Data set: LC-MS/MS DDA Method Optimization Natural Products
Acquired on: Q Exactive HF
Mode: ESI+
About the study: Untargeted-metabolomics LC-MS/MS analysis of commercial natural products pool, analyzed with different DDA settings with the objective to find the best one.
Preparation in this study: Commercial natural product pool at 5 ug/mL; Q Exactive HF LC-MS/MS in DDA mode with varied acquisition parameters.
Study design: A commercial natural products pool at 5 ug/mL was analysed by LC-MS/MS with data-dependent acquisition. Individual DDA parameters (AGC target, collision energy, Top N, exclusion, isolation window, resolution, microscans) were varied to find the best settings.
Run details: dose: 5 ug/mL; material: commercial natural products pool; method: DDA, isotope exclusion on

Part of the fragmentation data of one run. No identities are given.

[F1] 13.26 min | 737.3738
737.373 <100>
617.424 <28>
74.097 <14>
226.952 <10>
90.977 <7>
158.965 <6>
81.928 <4>
142.939 <3>
409.169 <2>
81.933 <2>
572.519 <2>
97.020 <2>

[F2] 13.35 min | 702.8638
226.952 <100>
90.977 <66>
158.964 <61>
362.926 <5>
294.939 <3>

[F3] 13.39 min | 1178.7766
226.952 <100>
158.964 <40>
362.927 <29>
430.914 <27>
90.977 <26>
498.899 <6>
294.940 <6>
303.323 <4>
566.889 <3>

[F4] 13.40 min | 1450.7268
226.952 <100>
430.914 <40>
362.926 <33>
158.965 <30>
566.890 <14>
498.902 <13>
634.872 <7>
294.938 <5>
702.861 <4>
430.848 <3>
838.834 <2>

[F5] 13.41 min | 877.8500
265.963 <100>
226.952 <92>
129.988 <78>
90.977 <54>
158.964 <52>
218.247 <30>
197.975 <20>
362.926 <17>
401.938 <16>
469.923 <7>
303.341 <7>
75.943 <7>
780.265 <7>
77.969 <5>

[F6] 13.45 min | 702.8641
226.952 <100>
90.977 <67>
158.964 <58>
362.926 <6>
294.939 <3>

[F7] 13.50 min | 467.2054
467.205 <100>
198.965 <93>
355.080 <75>
311.090 <47>
242.955 <42>
62.982 <29>
51.910 <4>
224.944 <3>
399.180 <3>

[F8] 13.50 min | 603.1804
467.205 <100>
355.080 <38>
198.965 <38>
311.090 <22>
242.955 <18>
62.982 <10>
51.910 <4>

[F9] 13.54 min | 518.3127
220.973 <100>
202.962 <89>
74.097 <34>
333.098 <21>
303.320 <8>
57.071 <7>
71.086 <6>
445.219 <6>
315.087 <4>
303.356 <3>
311.132 <3>
243.988 <3>
123.005 <3>
159.930 <3>
130.150 <2>
86.960 <2>

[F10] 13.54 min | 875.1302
467.205 <100>
355.080 <18>
198.965 <13>
311.091 <9>
242.955 <7>

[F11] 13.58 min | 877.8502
265.963 <100>
226.951 <89>
129.988 <73>
90.977 <52>
158.964 <50>
197.975 <26>
362.926 <12>
220.207 <11>
62.982 <11>
401.938 <10>
220.187 <9>
227.121 <6>

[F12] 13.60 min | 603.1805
467.205 <100>
198.965 <41>
355.080 <33>
311.090 <21>
242.955 <16>
217.158 <14>
62.982 <10>
303.332 <5>
51.911 <3>
362.760 <3>
319.682 <2>

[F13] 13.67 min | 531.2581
531.258 <100>
411.309 <11>
142.939 <9>
90.977 <7>
451.303 <4>
59.027 <4>
158.964 <2>
303.341 <2>
190.971 <2>
427.303 <2>
363.249 <1>
319.222 <1>
497.259 <1>
239.088 <1>
226.950 <1>
227.841 <1>
240.734 <1>
265.105 <1>
211.843 <1>
64.978 <1>
69.054 <1>

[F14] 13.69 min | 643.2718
575.284 <100>
216.798 <13>
455.334 <11>
303.321 <4>
563.404 <4>
63.919 <3>
495.325 <3>
162.103 <2>
575.394 <2>

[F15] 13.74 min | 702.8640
226.952 <100>
90.977 <73>
158.964 <64>
362.926 <6>
294.939 <3>

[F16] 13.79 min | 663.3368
663.338 <100>
543.388 <24>
216.791 <11>
303.323 <4>
142.938 <3>
239.086 <3>
90.977 <2>
522.270 <2>
499.373 <2>
473.731 <2>
144.188 <1>
182.078 <1>
65.062 <1>
50.044 <1>

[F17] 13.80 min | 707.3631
707.358 <100>
587.413 <24>
584.393 <4>

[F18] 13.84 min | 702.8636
226.952 <100>
90.977 <66>
158.964 <61>
362.926 <5>
294.938 <2>

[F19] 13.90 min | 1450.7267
226.952 <100>
430.914 <33>
362.927 <31>
158.964 <28>
498.901 <14>
566.889 <12>
634.875 <8>
294.939 <7>
702.861 <5>

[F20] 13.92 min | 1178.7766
226.952 <100>
158.964 <35>
430.914 <30>
362.926 <30>
90.977 <23>
498.901 <7>
294.939 <6>
566.889 <5>

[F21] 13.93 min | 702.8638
226.952 <100>
90.977 <73>
158.964 <64>
362.926 <6>
294.938 <2>

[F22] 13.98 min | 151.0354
128.019 <100>
68.943 <64>
100.025 <49>
146.030 <37>
118.035 <26>
105.004 <25>
82.014 <24>
68.936 <22>
86.993 <21>
68.983 <18>
141.952 <14>
110.009 <14>
151.036 <12>
118.944 <10>
108.039 <10>
67.936 <8>
68.963 <8>
127.972 <8>
123.014 <6>
141.961 <5>
147.975 <4>
140.952 <4>
145.983 <4>
123.041 <4>
109.990 <3>
52.941 <3>
141.051 <3>
117.045 <3>

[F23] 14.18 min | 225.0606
161.082 <100>
193.109 <98>
165.077 <28>
179.093 <25>
211.009 <17>
68.998 <13>
183.087 <12>

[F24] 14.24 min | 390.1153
283.030 <100>
285.046 <61>
301.040 <8>
267.000 <7>
303.338 <5>
269.014 <4>
73.047 <4>
129.070 <3>

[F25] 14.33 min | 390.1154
283.030 <100>
285.046 <66>
267.035 <6>
266.997 <6>
291.020 <5>
301.041 <5>
285.013 <5>
269.014 <5>
121.129 <5>

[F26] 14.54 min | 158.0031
125.003 <100>
106.992 <43>
97.008 <31>
78.998 <17>
72.082 <6>
116.071 <5>
113.060 <4>
74.061 <4>
57.034 <3>
148.019 <3>
63.003 <3>
100.076 <3>

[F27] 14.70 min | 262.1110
239.095 <100>
73.048 <47>
91.058 <47>
221.084 <11>
161.083 <6>
88.048 <4>

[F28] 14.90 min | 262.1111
239.095 <100>
73.047 <57>
91.058 <54>
221.084 <10>
223.069 <3>
72.033 <3>

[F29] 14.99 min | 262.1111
239.095 <100>
91.058 <45>
73.047 <41>
221.085 <12>
217.921 <6>
217.897 <6>
121.962 <3>
153.867 <2>
114.073 <2>

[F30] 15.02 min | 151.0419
110.080 <100>
69.058 <88>
151.042 <86>
68.033 <78>
95.086 <77>
82.053 <73>
67.030 <71>
109.101 <70>
123.081 <67>
100.936 <55>
109.065 <47>
86.024 <46>
81.070 <45>
69.045 <45>
68.050 <40>
67.055 <39>
93.055 <36>
109.076 <36>
77.024 <34>
105.070 <31>
73.047 <28>
64.886 <26>
